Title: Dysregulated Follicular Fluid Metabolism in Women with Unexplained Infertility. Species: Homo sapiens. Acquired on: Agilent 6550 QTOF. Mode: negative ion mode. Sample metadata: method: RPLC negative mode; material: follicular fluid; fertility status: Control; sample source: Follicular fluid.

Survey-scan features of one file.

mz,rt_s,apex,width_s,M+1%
170.828,59,3.9e4,12,-
172.825,59,3.0e4,12,-
168.830,59,2.4e4,12,-
156.890,59,1.1e4,8,-
141.886,59,4.7e3,9,-
130.885,64,7.7e4,12,-
268.794,64,4.4e4,15,-
270.791,64,2.9e4,15,-
266.796,64,2.6e4,16,-
150.881,64,1.1e4,15,-
152.878,64,1.0e4,15,-
210.836,64,9.3e3,16,-
272.787,64,8.0e3,15,-
208.840,64,7.1e3,15,-
386.707,64,6.7e3,13,-
170.939,69,9.9e4,11,-
172.936,69,2.9e4,11,-
442.884,69,2.1e4,11,-
346.808,69,1.7e4,13,-
344.812,69,1.4e4,13,-
180.967,69,1.3e4,21,-
126.949,69,8.8e3,11,-
288.850,69,8.0e3,24,-
348.806,69,7.8e3,13,-
248.955,72,5.7e5,17,4
112.982,72,2.2e5,17,2
154.969,72,1.3e5,17,2
204.965,72,6.1e4,17,-
167.016,72,3.6e4,21,-
498.905,72,2.8e4,17,-
431.015,72,1.5e4,12,-
215.026,72,1.3e4,21,-
257.050,72,9.8e3,12,-
490.969,72,8.3e3,12,-
528.870,72,6.7e3,21,-
433.012,72,6.3e3,12,-
217.024,72,5.4e3,21,-
530.867,72,4.8e3,24,-
586.829,72,4.4e3,16,-
526.872,72,4.3e3,16,-
237.085,75,1.3e6,16,8
497.163,75,4.2e5,16,-
295.043,75,3.2e5,16,8
373.058,75,1.1e5,12,-
555.119,75,3.6e4,13,-
475.180,75,2.7e4,13,-
613.077,75,2.5e4,13,-
259.066,75,2.3e4,12,-
353.000,75,2.0e4,21,13
615.074,75,1.9e4,13,-
145.057,75,1.7e4,16,-
470.912,75,1.7e4,21,-
557.116,75,1.5e4,13,-
410.958,75,1.4e4,21,-
673.031,75,1.2e4,13,-
671.035,75,1.1e4,13,-
377.076,75,1.1e4,21,12
472.910,75,1.0e4,16,-
128.031,75,5.6e3,13,-
675.028,75,4.7e3,13,-
299.035,75,4.0e3,13,-
505.161,81,4.7e3,20,-
345.070,85,5.3e3,16,-
436.970,85,4.4e3,12,-
132.863,85,4.0e3,46,-
303.044,89,1.2e4,27,18
275.817,89,6.8e3,16,-
273.820,89,6.1e3,16,-
245.086,91,6.5e4,27,14
365.030,91,4.7e3,16,-
203.076,93,6.2e3,27,15
216.902,97,4.0e3,22,-
170.878,104,5.2e3,35,-
134.861,108,4.6e3,50,-
242.073,120,3.0e4,17,9
292.064,120,7.0e3,17,11
116.924,131,5.5e3,319,-
146.861,193,9.2e3,398,-
142.061,229,6.4e3,49,15
144.864,233,9.9e3,398,-
193.809,235,8.0e3,421,-
201.796,246,1.5e4,424,-
197.802,250,1.6e5,425,-
199.799,253,7.4e4,421,-
316.124,261,4.3e4,18,16
374.081,261,6.0e3,21,17
195.805,265,1.4e5,421,-
219.839,273,1.5e4,232,12
255.815,273,1.0e4,157,10
153.863,276,4.0e3,188,-
257.812,277,9.7e3,224,-
397.169,283,1.1e4,26,27
353.037,297,5.3e3,42,23
221.839,298,1.0e4,299,-
397.155,309,4.1e3,17,-
395.153,310,1.0e4,20,-
421.132,340,5.2e3,30,28
374.212,342,1.3e4,12,21
134.888,344,4.0e3,186,19
309.162,347,7.2e3,24,19
293.167,361,9.0e3,26,22
489.091,364,3.9e3,46,-
381.173,365,6.1e3,23,-
487.294,383,1.2e4,11,27
365.178,384,3.9e3,30,-
425.106,395,4.5e3,46,-
367.150,402,7.4e4,40,19
431.173,402,6.9e3,27,-
421.145,405,2.9e4,27,21
223.841,406,7.0e3,194,-
600.376,408,5.6e3,11,32
437.127,408,4.8e3,63,-
449.163,409,1.4e4,34,29
164.831,419,1.3e4,427,-
185.869,421,8.9e3,185,-
369.164,422,4.6e4,49,22
187.866,427,5.3e3,188,-
495.317,440,5.3e3,30,-
643.231,441,1.8e5,30,29
607.253,441,2.2e4,30,34
487.289,441,7.6e3,34,26
653.258,442,1.8e4,29,37
449.312,442,4.1e3,17,-
496.293,449,5.4e3,30,-
485.284,453,2.6e4,47,27
546.284,453,8.9e3,35,36
337.229,453,4.2e3,28,22
483.278,455,6.6e4,33,28
448.296,455,1.5e4,27,37
556.307,455,4.4e3,41,29
415.274,459,9.9e3,33,29
493.304,459,6.5e3,33,31
380.983,466,4.0e3,116,-
397.194,472,1.3e4,54,-
162.834,476,3.9e4,427,-
160.837,477,4.0e4,433,-
395.181,477,2.5e4,40,25
481.264,478,6.2e3,50,36
293.203,481,9.2e3,33,22
399.209,481,6.3e3,42,23
229.875,481,5.0e3,148,-
502.261,489,1.4e5,28,20
249.145,489,8.7e3,41,-
450.251,489,6.2e3,29,-
452.269,490,1.2e5,31,20
512.289,490,6.9e4,28,24
560.218,490,6.6e3,30,28
227.195,490,4.2e3,29,-
498.253,493,8.7e3,29,35
311.194,496,6.9e3,23,24
478.284,501,1.3e5,28,21
529.281,501,4.0e4,18,-
576.274,501,1.5e4,28,33
552.275,501,1.1e4,16,-
534.225,501,7.9e3,22,24
295.219,501,7.7e3,49,24
586.235,501,7.1e3,19,-
418.986,501,4.3e3,113,-
538.305,506,1.0e5,28,24
265.141,506,6.2e4,34,12
466.283,506,1.9e4,25,46
516.275,506,1.8e4,28,24
586.302,506,1.0e4,28,30
614.246,506,7.3e3,25,28
558.227,506,7.2e3,19,27
562.302,506,7.2e3,28,34
993.576,506,5.2e3,22,53
527.289,506,4.7e3,58,-
554.995,506,4.2e3,109,-
504.993,506,4.1e3,143,-
500.269,508,1.7e5,31,24
476.269,508,1.7e5,29,22
431.307,508,1.9e4,29,29
612.249,508,1.1e4,16,-
622.276,508,6.1e3,29,35
325.208,508,4.3e3,30,-
569.000,508,4.1e3,100,-
583.000,508,3.9e3,118,-
490.988,508,3.9e3,145,-
554.293,512,5.9e5,30,27
297.146,512,5.1e4,47,19
995.593,512,2.7e4,26,50
429.290,512,5.3e3,29,-
632.305,512,4.8e3,26,26
816.470,512,4.5e3,26,47
586.998,512,3.9e3,105,-
564.322,518,6.0e5,30,28
504.301,518,4.6e5,30,24
578.292,518,1.8e5,30,27
524.269,518,1.4e5,34,26
971.594,518,1.6e4,26,51
309.165,518,8.4e3,41,18
588.321,521,2.0e5,30,29
602.291,521,3.1e4,34,32
612.320,525,4.0e4,36,32
552.299,525,2.2e4,36,30
321.235,525,1.6e4,30,21
530.992,525,4.3e3,126,-
271.221,527,2.4e4,34,19
297.236,527,1.7e4,34,19
947.594,527,8.4e3,31,50
253.211,527,6.0e3,52,-
792.471,527,6.0e3,36,47
353.192,527,5.4e3,42,-
345.235,527,5.2e3,34,23
277.209,531,3.9e3,25,-
973.607,535,6.6e3,44,53
540.322,538,2.0e6,42,25
256.230,538,9.6e3,52,-
365.260,538,6.3e3,31,-
397.212,538,4.2e3,31,-
480.302,543,1.5e6,45,25
347.252,543,6.1e4,27,23
323.252,543,2.5e4,27,22
436.274,543,1.0e4,31,-
537.320,543,9.3e3,47,-
383.228,543,5.3e3,31,-
530.294,548,1.3e6,47,26
279.227,548,7.6e4,32,18
590.334,548,3.7e4,41,28
303.226,548,2.9e4,28,22
806.488,548,2.1e4,32,44
483.297,548,7.1e3,34,-
595.277,548,5.5e3,38,32
255.227,550,5.4e4,57,-
415.313,550,2.1e4,27,29
619.278,550,8.9e3,52,30
614.331,550,6.5e3,52,33
910.639,550,6.2e3,25,52
822.545,550,4.6e3,27,45
440.065,550,3.9e3,30,-
566.337,556,3.5e5,32,25
506.317,556,2.2e5,32,24
311.162,556,2.1e5,39,17
327.226,556,5.5e4,27,22
608.308,556,8.4e3,54,32
321.214,556,6.2e3,32,-
435.302,556,4.7e3,48,-
832.502,556,4.5e3,27,50
556.308,558,3.1e5,37,26
391.276,558,1.4e4,27,31
588.252,558,1.2e4,19,30
598.278,558,9.6e3,39,33
421.218,558,5.8e3,35,-
455.358,558,4.8e3,27,-
554.335,563,3.0e4,27,25
466.321,563,2.1e4,35,33
526.340,563,2.1e4,30,27
820.503,563,1.5e4,27,45
299.252,563,1.4e4,30,21
524.324,563,1.3e4,35,34
514.297,563,1.2e4,35,30
975.625,563,8.4e3,27,53
461.318,563,7.0e3,54,38
483.358,563,6.3e3,47,37
606.317,563,5.7e3,27,-
616.349,563,5.0e3,27,48
416.065,563,4.9e3,27,-
846.517,563,4.5e3,24,47
418.063,563,4.5e3,27,-
614.265,563,4.3e3,19,-
293.172,565,2.7e4,49,15
544.310,565,2.6e4,33,26
516.310,565,2.0e4,30,27
582.318,565,1.9e4,30,34
494.316,565,1.9e4,33,31
592.348,565,1.8e4,35,29
464.307,565,1.7e4,43,-
552.355,565,1.6e4,30,33
492.337,565,1.2e4,30,37
437.317,565,9.3e3,47,29
305.240,565,7.6e3,35,-
393.290,565,5.4e3,27,-
447.302,565,5.0e3,21,-
325.178,570,3.3e5,41,18
281.242,570,7.2e4,27,19
329.241,570,1.9e4,30,22
442.079,570,1.0e4,20,19
375.281,570,3.9e3,23,-
337.196,575,6.8e3,45,-
834.518,577,7.4e3,38,56
449.317,577,5.8e3,33,-
381.224,577,3.9e3,41,-
568.353,583,1.3e6,27,29
558.324,583,1.2e6,31,28
508.333,583,8.3e5,31,27
331.257,583,2.9e4,27,22
463.334,583,2.7e4,45,33
848.534,583,1.9e4,32,50
419.309,583,8.7e3,35,29
307.257,583,6.3e3,27,-
355.257,583,5.6e3,27,-
616.280,586,1.7e4,37,30
626.308,586,1.4e4,38,30
594.366,586,1.1e4,29,32
636.338,586,1.0e4,35,27
620.312,586,6.6e3,29,-
451.333,586,5.7e3,34,37
431.308,586,4.7e3,23,-
283.257,590,3.9e4,38,20
489.348,590,1.9e4,34,35
584.336,590,1.3e4,26,-
862.548,590,9.6e3,29,51
479.277,590,8.5e3,48,-
534.346,590,7.7e3,22,-
443.308,590,7.4e3,26,36
409.228,590,6.9e3,37,-
413.353,590,4.6e3,26,-
339.193,593,1.7e5,34,18
357.272,593,5.7e4,24,24
465.348,593,2.7e4,42,33
439.366,593,2.7e4,26,27
421.325,593,1.5e4,24,31
475.344,593,1.1e4,14,28
453.347,593,4.7e3,39,-
671.258,597,7.9e5,17,35
445.325,597,1.1e5,25,27
467.365,597,5.2e4,22,31
423.336,597,1.2e4,15,-
511.386,597,9.4e3,31,33
444.093,597,7.0e3,21,-
446.092,597,6.5e3,21,-
975.481,597,5.9e3,17,60
961.466,597,5.7e3,18,-
507.359,597,4.5e3,34,-
968.678,597,4.4e3,22,-
463.218,597,4.3e3,37,-
553.400,597,3.9e3,21,-
539.422,601,1.3e5,18,33
681.286,601,1.3e5,17,33
447.340,601,7.5e4,24,24
537.406,601,6.8e4,24,32
441.386,601,5.6e4,21,26
160.837,601,4.1e4,84,-
491.364,601,3.5e4,31,-
435.339,601,1.6e4,24,27
492.357,601,1.1e4,28,-
554.371,601,9.7e3,25,57
544.338,601,9.3e3,21,-
479.361,601,8.9e3,28,-
427.368,601,7.9e3,25,-
427.314,601,6.1e3,24,38
572.341,601,6.1e3,22,-
483.302,601,4.4e3,24,-
513.403,601,4.0e3,24,-
435.203,601,4.0e3,28,-
517.380,604,5.5e4,32,31
162.835,604,3.6e4,84,-
397.360,604,2.9e4,21,24
535.389,604,2.2e4,28,-
425.355,604,2.2e4,21,32
421.358,604,1.8e4,21,24
409.360,604,1.6e4,24,27
359.287,604,1.5e4,17,23
533.374,604,1.2e4,32,-
164.832,604,1.1e4,84,-
437.353,604,8.2e3,47,-
471.336,604,7.0e3,21,-
459.342,604,6.9e3,17,-
561.403,604,6.6e3,29,-
583.246,604,6.2e3,21,-
653.288,604,6.0e3,25,39
531.358,604,6.0e3,25,-
391.218,604,5.8e3,28,-
457.334,604,5.1e3,31,-
197.803,607,1.1e5,87,-
195.806,607,8.9e4,87,-
493.380,607,5.1e4,29,30
449.354,607,5.0e4,25,27
586.351,607,9.7e3,17,33
536.383,607,8.1e3,28,-
515.362,607,8.0e3,32,37
611.473,607,5.5e3,29,-
193.811,607,5.3e3,87,-
606.404,607,4.1e3,29,-
473.354,611,7.4e4,21,30
519.395,611,6.3e4,25,31
411.376,611,5.0e4,18,28
199.800,611,4.9e4,87,-
495.394,611,4.2e4,21,28
475.368,611,2.8e4,18,33
635.280,611,2.5e4,18,34
565.436,611,2.2e4,32,38
423.373,611,1.9e4,21,29
451.369,611,1.4e4,21,29
596.379,611,1.2e4,17,39
385.303,611,1.1e4,21,31
201.797,611,1.0e4,87,-
609.459,611,9.2e3,32,-
563.418,611,8.6e3,37,36
461.352,611,5.9e3,25,-
607.437,611,5.5e3,37,46
116.992,611,4.8e3,183,-
521.411,614,1.1e5,26,32
591.452,614,8.7e4,26,37
567.452,614,4.8e4,26,37
545.411,614,3.9e4,23,37
589.435,614,1.7e4,32,36
543.392,614,6.9e3,26,-
499.368,614,6.8e3,29,-
